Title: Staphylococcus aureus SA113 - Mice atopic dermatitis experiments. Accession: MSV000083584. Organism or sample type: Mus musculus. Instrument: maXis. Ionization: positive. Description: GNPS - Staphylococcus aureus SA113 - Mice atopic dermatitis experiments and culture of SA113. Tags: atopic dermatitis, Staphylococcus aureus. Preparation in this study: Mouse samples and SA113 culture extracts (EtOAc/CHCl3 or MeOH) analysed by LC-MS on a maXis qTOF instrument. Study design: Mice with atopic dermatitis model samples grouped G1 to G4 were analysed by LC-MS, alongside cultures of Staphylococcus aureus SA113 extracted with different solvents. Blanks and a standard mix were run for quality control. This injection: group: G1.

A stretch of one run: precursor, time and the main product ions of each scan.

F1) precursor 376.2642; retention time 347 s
<97.0999, 20> | <143.1034, 12> | <153.0883, 12> | <171.0992, 12> | <171.1318, 23> | <173.1130, 14> |
<189.1080, 27> | <192.1232, 12> | <193.1219, 14> | <199.1307, 37> | <217.1445, 91> | <341.2379, 16> |
<359.2447, 100> | <360.2480, 14>

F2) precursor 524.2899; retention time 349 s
<111.0797, 4> | <137.1318, 3> | <186.0777, 3> | <191.0010, 4> | <191.1025, 3> | <217.1959, 3> |
<227.1363, 4> | <322.2404, 3> | <339.2868, 100> | <340.2885, 39> | <507.3264, 4> | <521.2603, 7> |
<521.3079, 6> | <521.3535, 8>

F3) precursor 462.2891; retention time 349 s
<169.1218, 60> | <171.1230, 100> | <172.0858, 65> | <201.1320, 63> | <205.1930, 72> | <215.1439, 65> |
<250.1582, 72> | <273.1714, 55> | <275.1673, 73> | <277.1195, 58> | <278.1837, 57> | <291.1570, 57> |
<292.1923, 58> | <308.2859, 98>

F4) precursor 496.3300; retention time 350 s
<107.0822, 5> | <168.1428, 4> | <184.0725, 100> | <185.0741, 12> | <227.0687, 5> | <233.1068, 5> |
<263.1648, 6> | <295.2267, 8> | <311.2536, 6> | <344.3679, 5> | <457.1482, 5> | <477.3214, 5> |
<493.3210, 6> | <496.3335, 56>

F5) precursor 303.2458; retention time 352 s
<95.0836, 20> | <99.0438, 16> | <111.1186, 18> | <123.1151, 22> | <179.1822, 18> | <203.1786, 84> |
<211.2048, 87> | <221.1911, 75> | <222.1906, 26> | <239.2018, 100> | <240.2246, 19> | <267.2373, 37> |
<285.2027, 20> | <285.2409, 20>

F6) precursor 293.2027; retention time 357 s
<95.0874, 69> | <237.7398, 30> | <238.8036, 30> | <275.2056, 69> | <277.1552, 87> | <277.2138, 100> |
<291.1181, 56> | <291.1585, 79> | <291.2525, 57>

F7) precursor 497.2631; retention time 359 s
<97.0659, 17> | <104.0859, 15> | <109.0658, 31> | <165.0924, 14> | <184.0733, 100> | <185.0790, 26> |
<227.1360, 15> | <235.1252, 14> | <235.1688, 20> | <267.1484, 14> | <281.1263, 18> | <313.2746, 21> |
<495.2604, 19> | <495.3056, 28>

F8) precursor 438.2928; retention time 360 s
<94.0652, 4> | <198.0534, 6> | <266.2841, 34> | <267.2886, 8> | <284.2948, 9> | <285.2979, 8> |
<329.1997, 5> | <364.2432, 5> | <395.2660, 8> | <397.2661, 7> | <413.2478, 4> | <420.2602, 8> |
<422.3114, 5> | <438.2979, 100>

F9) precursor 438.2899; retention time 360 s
<155.0113, 2> | <183.1149, 2> | <198.0510, 3> | <239.1158, 2> | <266.2826, 29> | <268.2791, 3> |
<284.2924, 11> | <293.1644, 2> | <349.2820, 2> | <367.1799, 2> | <395.2507, 3> | <403.2030, 2> |
<420.2846, 5> | <438.2956, 100>

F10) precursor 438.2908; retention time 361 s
<147.1137, 3> | <149.0932, 3> | <182.1314, 3> | <265.1444, 3> | <266.2838, 32> | <266.8865, 3> |
<267.2834, 7> | <284.2860, 11> | <295.1377, 3> | <333.2765, 3> | <364.2624, 4> | <396.2085, 3> |
<420.2912, 5> | <438.2968, 100>

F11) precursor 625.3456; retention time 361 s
<229.9143, 3> | <246.9191, 3> | <248.9203, 3> | <269.9449, 4> | <289.9419, 4> | <351.9625, 3> |
<393.9633, 3> | <437.2520, 3> | <477.9885, 5> | <540.0092, 13> | <541.0047, 3> | <622.0284, 100> |
<623.0331, 46> | <623.3800, 5>

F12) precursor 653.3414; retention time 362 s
<185.1265, 24> | <203.1840, 21> | <243.1231, 23> | <267.1577, 23> | <279.0471, 25> | <408.2526, 22> |
<417.2361, 34> | <437.2018, 28> | <465.2440, 100> | <597.3734, 29> | <619.4018, 30> | <637.3510, 23> |
<651.3299, 31> | <651.4136, 27>
